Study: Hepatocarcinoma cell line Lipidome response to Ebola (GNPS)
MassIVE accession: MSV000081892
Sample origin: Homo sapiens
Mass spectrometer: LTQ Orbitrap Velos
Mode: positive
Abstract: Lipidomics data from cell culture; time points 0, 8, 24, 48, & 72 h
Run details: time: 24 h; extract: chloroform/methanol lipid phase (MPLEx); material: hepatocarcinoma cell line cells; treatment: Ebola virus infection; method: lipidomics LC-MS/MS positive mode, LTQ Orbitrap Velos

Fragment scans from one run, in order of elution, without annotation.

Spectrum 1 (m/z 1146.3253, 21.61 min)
1111.470(100)|1110.771(45)|1109.964(7)|1109.353(5)|1095.365(7)|1058.206(6)
873.323(5)|577.208(10)|519.086(5)|503.126(24)|445.079(7)|429.155(69)
371.138(17)|355.176(33)|341.057(20)|325.091(6)|281.100(15)|267.081(5)

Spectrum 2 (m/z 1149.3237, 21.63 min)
1114.459(100)|1113.635(36)|1097.976(6)|1091.760(7)|1033.284(7)|951.201(4)
923.642(8)|858.689(10)|506.513(5)|505.358(5)|446.180(5)|445.231(7)
431.284(6)|430.202(27)|429.075(31)|372.280(4)|355.167(14)

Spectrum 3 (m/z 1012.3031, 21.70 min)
996.129(7)|977.324(35)|963.243(93)|962.151(15)|960.975(5)|725.352(6)
593.134(5)|519.146(9)|503.101(92)|445.114(21)|429.101(100)|371.093(15)
355.075(53)|341.133(16)|299.041(11)|281.052(30)|267.089(8)

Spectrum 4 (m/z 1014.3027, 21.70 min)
979.182(29)|965.059(100)|963.659(20)|948.952(7)|505.071(29)|504.055(23)
503.190(32)|445.222(9)|431.125(26)|430.150(20)|429.115(42)|372.221(6)
371.128(15)|357.077(14)|356.120(14)|355.186(30)|283.076(5)|281.021(12)

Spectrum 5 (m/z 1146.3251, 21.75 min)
1111.602(40)|1110.890(100)|1095.346(21)|1076.714(17)|1072.886(18)|1067.358(30)
1028.720(24)|863.594(16)|858.757(14)|780.617(14)|526.525(18)|445.773(23)
429.182(81)|371.253(37)|357.277(12)|355.257(73)|341.083(35)|326.859(23)

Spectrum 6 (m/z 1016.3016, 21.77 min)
981.455(21)|967.173(100)|965.240(16)|507.034(11)|506.210(13)|505.071(36)
503.234(7)|445.336(7)|433.194(10)|432.041(11)|431.100(48)|430.095(16)
429.113(12)|358.989(10)|357.003(9)|355.094(14)|299.219(6)|267.216(7)

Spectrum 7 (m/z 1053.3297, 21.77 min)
1036.862(8)|1034.911(24)|1022.651(11)|993.622(14)|990.928(8)|979.229(9)
968.295(11)|965.014(100)|932.659(12)|921.009(13)|877.068(19)|710.341(8)
668.495(12)|646.600(8)|622.437(10)|594.199(8)|507.503(8)|324.979(8)

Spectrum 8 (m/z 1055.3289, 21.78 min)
1010.995(19)|997.720(14)|997.119(37)|995.101(17)|981.852(15)|973.532(20)
970.708(14)|967.229(100)|966.357(36)|895.403(22)|893.282(19)|878.823(18)
744.841(17)|683.169(17)|667.602(14)|657.417(21)|569.501(26)|566.228(14)

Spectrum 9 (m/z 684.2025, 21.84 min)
475.004(8)|429.089(43)|418.996(5)|400.985(17)|359.029(90)|355.071(70)
341.018(100)|299.062(16)|285.010(22)|281.052(19)|266.999(8)|239.095(16)
225.043(32)|223.064(7)|221.085(46)|207.033(7)|149.045(32)|147.066(6)

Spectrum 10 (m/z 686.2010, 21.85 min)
431.088(54)|430.090(27)|429.089(30)|361.026(96)|360.029(61)|359.029(100)
357.068(70)|356.071(45)|355.071(72)|343.016(96)|342.018(65)|341.018(98)
285.010(30)|239.095(27)|225.043(57)|222.085(24)|221.085(78)|149.045(66)

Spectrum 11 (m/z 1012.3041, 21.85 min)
996.264(100)|980.365(5)|977.430(17)|963.346(54)|962.645(15)|947.146(5)
908.202(12)|892.080(34)|804.004(6)|803.130(6)|651.291(9)|503.150(58)
445.114(8)|429.061(59)|371.099(17)|355.058(41)|341.116(7)|281.140(20)

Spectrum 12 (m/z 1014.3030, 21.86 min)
998.226(85)|997.068(13)|982.173(14)|979.134(40)|965.282(100)|964.141(13)
949.006(19)|893.960(20)|505.137(52)|504.179(19)|503.162(36)|431.187(17)
430.156(44)|429.150(34)|357.173(18)|356.123(16)|355.042(28)|281.102(16)

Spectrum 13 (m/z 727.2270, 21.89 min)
709.802(100)|697.762(60)|685.531(54)|683.666(60)|668.618(65)|653.521(61)
629.511(52)|597.498(92)|582.421(53)|571.649(44)|442.457(36)|429.186(93)
425.302(91)|411.470(70)|370.995(53)|351.095(70)|239.151(37)|183.798(48)

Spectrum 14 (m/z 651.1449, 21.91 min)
641.690(12)|633.566(11)|632.702(17)|593.519(10)|591.526(14)|589.689(11)
563.134(42)|490.661(25)|489.164(78)|429.289(77)|415.145(15)|357.404(19)
355.121(100)|319.258(9)|295.168(15)|239.174(18)|221.012(51)|201.250(14)

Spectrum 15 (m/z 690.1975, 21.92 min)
433.086(44)|364.025(29)|363.024(91)|362.027(72)|361.027(96)|360.033(29)
359.066(83)|358.068(58)|357.068(64)|345.014(97)|344.016(76)|343.016(100)
287.007(28)|227.040(48)|223.081(56)|221.085(48)|151.042(43)|149.045(51)

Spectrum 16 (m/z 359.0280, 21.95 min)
342.050(39)|341.308(89)|313.363(54)|299.721(84)|297.166(68)|295.221(26)
288.730(30)|287.998(36)|285.204(66)|271.093(76)|270.204(70)|269.128(100)
267.200(26)|245.096(23)|213.221(60)|211.028(25)|163.118(19)|150.061(23)

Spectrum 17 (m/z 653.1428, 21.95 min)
636.408(13)|635.513(20)|634.751(16)|595.450(21)|593.522(15)|579.646(25)
523.627(12)|395.347(13)|369.412(30)|357.155(15)|341.301(100)|333.227(11)
223.159(24)|221.133(40)|209.119(17)|203.132(20)|161.057(14)|143.125(10)

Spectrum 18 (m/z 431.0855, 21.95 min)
361.011(20)|360.039(5)|343.032(100)|342.029(20)|341.046(16)

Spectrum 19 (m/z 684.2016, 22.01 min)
475.003(8)|429.089(42)|418.995(6)|400.985(19)|359.029(95)|355.070(74)
341.018(100)|299.062(16)|285.010(22)|281.051(18)|266.999(7)|239.095(17)
225.043(32)|223.064(8)|221.085(47)|207.033(8)|149.045(33)|147.066(6)

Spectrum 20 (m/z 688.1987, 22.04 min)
433.086(35)|431.088(37)|363.025(31)|362.028(39)|361.026(81)|360.029(28)
359.061(32)|358.068(35)|357.069(61)|345.014(33)|344.015(35)|343.015(100)
342.018(38)|341.018(34)|227.040(31)|223.081(29)|221.084(40)|149.045(43)

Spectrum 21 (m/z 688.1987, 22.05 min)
433.097(82)|432.152(56)|431.147(100)|430.192(25)|429.112(12)|359.133(11)
358.128(7)|357.101(23)|356.102(6)|355.089(6)|345.066(6)|344.152(5)
343.103(15)|341.089(5)

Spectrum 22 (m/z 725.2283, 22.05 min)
708.509(6)|707.613(24)|706.612(9)|695.077(5)|682.663(15)|681.585(50)
666.492(9)|665.703(9)|636.986(12)|626.810(11)|601.659(100)|595.426(7)
579.446(18)|562.494(5)|551.462(6)|545.690(6)|469.425(6)|439.360(5)

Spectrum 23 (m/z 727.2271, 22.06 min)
713.872(17)|710.719(10)|709.835(22)|709.004(17)|683.682(45)|669.862(10)
631.644(9)|603.640(29)|602.591(100)|597.495(19)|564.905(18)|555.375(9)
504.823(11)|488.966(13)|471.537(9)|421.369(11)|312.345(11)|221.188(11)

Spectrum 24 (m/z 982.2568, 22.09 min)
429.090(9)|415.042(6)|359.029(37)|355.071(100)|341.018(41)|299.062(37)
285.010(47)|281.052(34)|267.000(15)|225.043(20)|223.064(14)|149.045(11)

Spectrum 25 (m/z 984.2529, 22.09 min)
361.028(16)|359.030(38)|357.068(49)|356.072(44)|355.071(100)|343.017(21)
342.018(19)|341.018(45)|300.066(19)|299.062(33)|287.005(15)|285.010(60)
283.048(17)|282.055(15)|281.051(41)|267.001(23)|225.044(27)|223.064(21)

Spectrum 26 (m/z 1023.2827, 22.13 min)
1006.120(58)|1004.945(79)|991.696(43)|972.819(53)|964.966(78)|963.807(84)
938.841(74)|935.247(82)|919.268(60)|887.862(41)|835.731(63)|834.824(80)
831.059(72)|770.637(100)|769.610(60)|757.130(40)|742.810(60)|725.466(46)

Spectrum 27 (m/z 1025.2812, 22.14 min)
965.607(40)|964.662(27)|937.914(27)|937.051(100)|921.251(59)|904.693(28)
863.632(52)|834.816(44)|831.022(28)|811.772(38)|810.739(36)|803.147(65)
785.737(29)|784.711(30)|755.709(24)|740.387(68)|609.080(28)|595.024(29)

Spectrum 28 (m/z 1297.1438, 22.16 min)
1265.272(14)|1263.308(100)|1262.659(27)|1249.185(36)|1175.211(27)|1161.121(4)

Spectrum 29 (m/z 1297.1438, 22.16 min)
1280.087(4)|1264.243(11)|1262.086(100)|1248.201(26)|1174.070(17)

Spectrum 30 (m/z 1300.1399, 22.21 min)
1267.158(12)|1265.111(100)|1251.104(22)|1177.123(16)

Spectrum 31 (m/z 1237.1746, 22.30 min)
1221.114(16)|1205.066(29)|1203.142(83)|1202.425(18)|1189.005(100)|1131.148(5)
1115.040(32)|1101.055(45)|1100.062(7)|1027.027(7)|1013.002(7)

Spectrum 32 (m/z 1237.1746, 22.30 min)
1220.148(20)|1204.147(25)|1202.120(93)|1188.154(100)|1187.254(10)|1114.154(32)
1113.218(5)|1100.097(48)|1099.336(8)|1026.134(9)

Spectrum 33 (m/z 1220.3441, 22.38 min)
1186.427(100)|1185.407(43)|1183.781(6)|963.956(7)|948.445(4)|519.300(6)
504.108(19)|503.218(15)|445.204(13)|430.210(15)|429.207(30)|356.182(13)
355.168(24)|341.256(6)|281.191(9)

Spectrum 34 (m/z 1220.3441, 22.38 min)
1201.973(6)|1185.448(100)|1184.759(60)|1183.674(19)|1169.334(5)|946.608(5)
814.330(6)|810.704(5)|503.074(50)|445.123(24)|429.082(89)|371.204(11)
355.026(44)|341.144(25)|325.046(9)|299.056(6)|281.093(14)|267.122(5)

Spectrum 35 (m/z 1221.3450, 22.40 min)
1204.795(16)|1203.550(12)|1188.416(99)|1187.790(100)|1167.766(12)|743.609(18)
728.247(18)|506.039(19)|504.216(20)|503.281(37)|431.140(43)|429.225(69)
356.868(18)|356.127(28)|355.127(13)|325.054(25)|284.046(11)|281.176(11)

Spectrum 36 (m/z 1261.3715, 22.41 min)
1206.864(4)|1174.186(100)|1173.399(5)|1141.671(5)|1100.158(27)|1086.225(21)
1063.774(5)|1026.103(11)|1012.799(5)|951.380(5)|948.282(18)|878.519(4)
835.942(5)|833.929(6)

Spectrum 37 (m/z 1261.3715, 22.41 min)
1243.297(5)|1191.711(6)|1173.800(18)|1173.088(100)|1118.614(6)|1107.395(11)
1099.341(21)|1085.200(16)|1039.233(22)|1026.234(10)|978.456(17)|961.382(9)
941.975(8)|891.042(7)|889.455(7)|826.941(8)|807.773(11)|583.688(5)

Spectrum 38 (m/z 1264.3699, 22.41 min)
1247.266(5)|1205.169(9)|1177.350(6)|1176.172(100)|1174.198(10)|1102.175(22)
1101.259(6)|1088.001(13)|1087.103(34)|953.051(4)|805.176(8)|803.722(5)
659.416(8)|627.347(7)|476.018(4)|431.047(5)|296.957(8)

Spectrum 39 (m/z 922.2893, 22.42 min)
429.089(10)|371.102(5)|359.029(35)|355.071(100)|341.018(33)|299.062(24)
285.010(37)|281.052(27)|266.999(14)|225.044(11)|223.064(10)|149.045(11)

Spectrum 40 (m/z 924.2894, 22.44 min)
361.025(22)|360.029(13)|359.029(39)|357.068(57)|356.071(40)|355.070(100)
343.016(20)|342.020(15)|341.017(32)|299.062(25)|287.008(16)|286.010(14)
285.010(56)|281.051(41)|267.000(17)|225.045(15)|223.064(15)|149.045(23)

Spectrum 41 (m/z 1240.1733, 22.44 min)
1223.293(30)|1222.575(9)|1207.200(19)|1205.072(56)|1191.166(100)|1190.395(23)
1133.156(51)|1132.432(18)|1131.278(8)|1117.172(44)|1116.269(6)|1115.131(6)
1103.125(46)|1102.091(5)|1101.296(4)|1029.105(9)

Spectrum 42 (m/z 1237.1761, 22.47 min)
1221.173(49)|1220.237(7)|1205.416(14)|1204.803(15)|1203.304(55)|1202.601(12)
1189.790(7)|1189.187(100)|1188.264(11)|1131.231(80)|1130.434(22)|1129.317(5)
1115.294(40)|1114.594(16)|1101.224(42)|1099.421(5)|1027.199(21)|1013.187(6)

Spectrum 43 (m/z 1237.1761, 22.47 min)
1220.642(15)|1219.896(27)|1218.660(4)|1204.240(18)|1202.341(40)|1201.639(11)
1188.267(100)|1187.350(24)|1130.251(68)|1129.129(16)|1114.192(53)|1113.062(10)
1100.287(40)|1099.394(12)|1026.237(6)|1025.213(4)|831.474(6)

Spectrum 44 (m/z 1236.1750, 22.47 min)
1219.106(43)|1218.033(5)|1203.267(14)|1202.589(8)|1201.051(62)|1187.124(100)
1186.443(14)|1129.010(81)|1113.022(52)|1099.062(58)|1025.087(16)|1011.050(7)

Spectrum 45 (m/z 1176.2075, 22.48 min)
1160.209(44)|1159.168(9)|1144.086(23)|1142.343(12)|1128.082(100)|1089.106(4)
1070.222(10)|1054.183(24)|1053.461(9)|1040.249(46)|1039.474(11)|966.195(11)
952.066(8)|877.121(5)

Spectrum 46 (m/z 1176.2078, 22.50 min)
1159.308(43)|1143.098(31)|1141.271(13)|1127.200(100)|1088.217(7)|1069.200(15)
1053.156(37)|1039.314(49)|1038.685(8)|965.186(21)|951.130(10)|905.385(5)
891.150(4)|877.209(5)|743.091(4)

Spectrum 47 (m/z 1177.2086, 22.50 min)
1162.240(64)|1146.227(71)|1144.292(7)|1130.305(100)|1129.205(25)|1072.196(22)
1056.282(43)|1055.372(14)|1042.201(37)|1041.298(10)|968.235(27)|967.133(8)
966.530(7)|954.259(10)|953.083(4)|893.042(7)|880.195(8)|441.413(4)

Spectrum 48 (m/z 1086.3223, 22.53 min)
1052.204(28)|1038.126(100)|1036.732(10)|1022.238(6)|578.159(7)|577.179(7)
504.182(28)|503.037(35)|446.161(5)|445.124(8)|430.084(29)|429.181(30)
371.149(10)|356.022(31)|355.154(63)|282.093(5)|281.130(18)|267.068(6)

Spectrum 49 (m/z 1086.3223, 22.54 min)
1051.293(37)|1037.197(94)|1036.086(12)|1035.074(5)|1021.244(6)|799.298(6)
577.070(20)|519.061(7)|503.082(57)|445.104(18)|429.068(57)|371.070(18)
355.030(100)|340.972(17)|324.956(5)|299.047(8)|281.060(26)|266.939(7)

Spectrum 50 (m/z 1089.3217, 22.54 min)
1054.286(29)|1040.373(100)|1039.353(34)|1038.332(11)|802.054(10)|506.103(15)
505.249(24)|504.190(21)|503.189(15)|432.181(10)|431.121(19)|430.138(17)
429.167(29)|358.117(12)|357.069(32)|356.091(23)|355.191(39)|281.126(13)

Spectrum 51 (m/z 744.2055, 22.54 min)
475.005(7)|429.089(14)|415.038(57)|359.029(71)|355.071(45)|344.977(25)
341.019(78)|326.967(13)|299.062(89)|285.010(19)|281.052(100)|239.096(19)
225.044(35)|221.085(49)|207.033(8)|167.056(12)|149.045(76)|147.066(14)

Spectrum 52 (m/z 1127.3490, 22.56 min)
1110.972(7)|1110.034(10)|1098.515(12)|1096.976(9)|1068.453(8)|1040.420(100)
1039.648(41)|1024.844(15)|1012.876(9)|966.280(48)|960.973(8)|952.194(11)
906.207(13)|878.229(12)|869.772(6)|744.029(8)|665.531(7)|519.161(11)

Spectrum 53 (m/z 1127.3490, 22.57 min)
1109.945(11)|1108.901(7)|1091.827(7)|1042.959(7)|1039.160(100)|1019.912(7)
1009.772(8)|965.063(63)|951.147(23)|905.477(12)|877.029(9)|870.839(9)
809.742(10)|791.611(8)|790.689(7)|777.122(7)|669.129(8)|609.395(8)

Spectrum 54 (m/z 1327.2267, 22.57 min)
1311.010(11)|1293.240(82)|1292.286(14)|1277.308(96)|1276.551(39)|1221.242(48)
1205.333(16)|1204.420(16)|1203.205(67)|1201.392(11)|1189.366(100)|1188.601(61)
1187.405(16)|1131.168(11)|1115.265(41)|1101.271(33)|1027.380(10)|1013.346(17)

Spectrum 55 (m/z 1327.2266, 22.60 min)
1294.109(9)|1292.064(57)|1278.134(6)|1276.280(100)|1275.365(15)|1262.310(9)
1220.205(26)|1219.398(13)|1203.994(19)|1202.236(20)|1188.065(82)|1130.078(17)
1114.231(38)|1100.082(29)|1085.993(7)|1040.229(7)|998.063(10)|817.149(7)

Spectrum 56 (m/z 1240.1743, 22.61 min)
1224.081(6)|1223.316(66)|1222.250(11)|1207.329(20)|1206.383(11)|1205.399(42)
1204.698(6)|1191.276(100)|1190.531(15)|1133.271(13)|1132.473(8)|1117.287(36)
1116.400(14)|1115.353(7)|1103.187(36)|1102.320(9)|1101.284(11)|1029.325(12)

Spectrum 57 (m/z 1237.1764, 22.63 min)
1221.794(8)|1221.043(75)|1205.282(32)|1204.438(5)|1203.184(51)|1189.103(100)
1131.073(8)|1115.228(47)|1114.323(5)|1101.204(43)|1100.174(12)|1099.427(7)
1041.149(5)|1027.172(17)|1026.133(4)|1012.948(7)|967.219(5)|819.495(5)

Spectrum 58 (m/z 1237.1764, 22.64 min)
1220.211(64)|1219.091(12)|1204.124(42)|1202.908(8)|1201.983(57)|1188.090(100)
1130.164(8)|1116.170(5)|1114.312(28)|1113.706(18)|1100.128(65)|1099.271(10)
1026.102(16)|1012.119(11)

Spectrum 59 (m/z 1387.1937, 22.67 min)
1353.202(33)|1337.224(100)|1336.546(27)|1281.012(17)|1279.793(4)|1265.173(20)
1264.357(11)|1263.117(15)|1249.120(55)|1248.462(22)|1191.211(18)|1175.138(13)
1174.201(6)|1161.168(13)

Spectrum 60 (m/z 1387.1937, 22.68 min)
1352.400(28)|1351.563(13)|1336.207(100)|1335.120(6)|1322.249(4)|1280.067(22)
1264.106(31)|1262.299(28)|1248.198(80)|1247.276(14)|1190.334(27)|1174.312(13)
1160.113(11)

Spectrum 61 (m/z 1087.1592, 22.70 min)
1071.036(85)|1055.063(100)|967.117(15)

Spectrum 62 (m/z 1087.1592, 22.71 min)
1070.221(87)|1069.524(15)|1054.191(100)|1053.530(19)|966.170(22)|965.155(4)

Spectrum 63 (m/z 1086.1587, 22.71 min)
1069.141(67)|1068.359(13)|1053.115(100)|965.061(22)

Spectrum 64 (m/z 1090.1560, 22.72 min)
1073.128(97)|1057.159(100)|969.265(18)|968.433(5)

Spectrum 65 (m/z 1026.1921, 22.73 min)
850.868(15)|743.977(17)|729.924(100)|728.924(42)|669.951(15)|655.903(27)
595.940(38)|594.941(26)|535.971(24)|534.970(27)|461.953(19)|460.952(30)
400.987(16)|281.051(17)|239.095(17)|221.085(47)|149.045(86)|147.066(14)

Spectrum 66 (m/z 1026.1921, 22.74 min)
1010.192(16)|994.164(100)|906.179(23)|905.283(5)

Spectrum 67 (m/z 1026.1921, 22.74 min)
742.974(24)|728.924(100)|668.958(19)|654.905(36)|608.989(18)|594.937(50)
534.971(35)|460.952(35)|400.986(26)|359.030(12)|341.018(12)|299.062(15)
281.051(15)|239.095(17)|225.044(13)|221.085(43)|149.045(68)|147.066(15)

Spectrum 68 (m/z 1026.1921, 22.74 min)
1009.141(17)|993.093(100)|905.085(24)

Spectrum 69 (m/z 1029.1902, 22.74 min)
1012.109(18)|996.099(100)|908.129(20)|907.178(5)

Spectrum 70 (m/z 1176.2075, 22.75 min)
1160.220(39)|1159.043(4)|1144.223(14)|1143.156(5)|1142.147(100)|1128.179(48)
1054.226(18)|1040.169(41)|1039.115(8)|965.987(13)|952.166(6)

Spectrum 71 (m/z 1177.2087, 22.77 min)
1162.344(31)|1161.430(7)|1146.128(14)|1144.195(100)|1130.192(55)|1056.090(22)
1042.259(24)|1041.274(6)|968.252(7)|954.184(5)

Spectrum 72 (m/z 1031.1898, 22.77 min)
747.969(23)|745.983(20)|733.920(78)|732.919(72)|731.921(73)|730.919(25)
657.906(25)|598.937(20)|597.932(37)|596.935(24)|537.966(21)|462.948(31)
223.083(23)|222.085(22)|221.085(42)|167.056(19)|151.042(27)|149.045(100)

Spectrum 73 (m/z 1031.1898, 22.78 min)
1014.293(18)|998.169(100)|910.231(18)|909.319(7)

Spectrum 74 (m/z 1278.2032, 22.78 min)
1263.387(29)|1262.293(25)|1247.965(52)|1241.611(25)|1236.570(35)|1226.103(28)
1219.211(30)|1191.183(100)|1135.682(39)|1103.156(84)|1102.206(47)|1101.177(30)
880.138(44)|836.738(49)|815.588(34)|751.594(54)|668.523(42)|549.505(29)
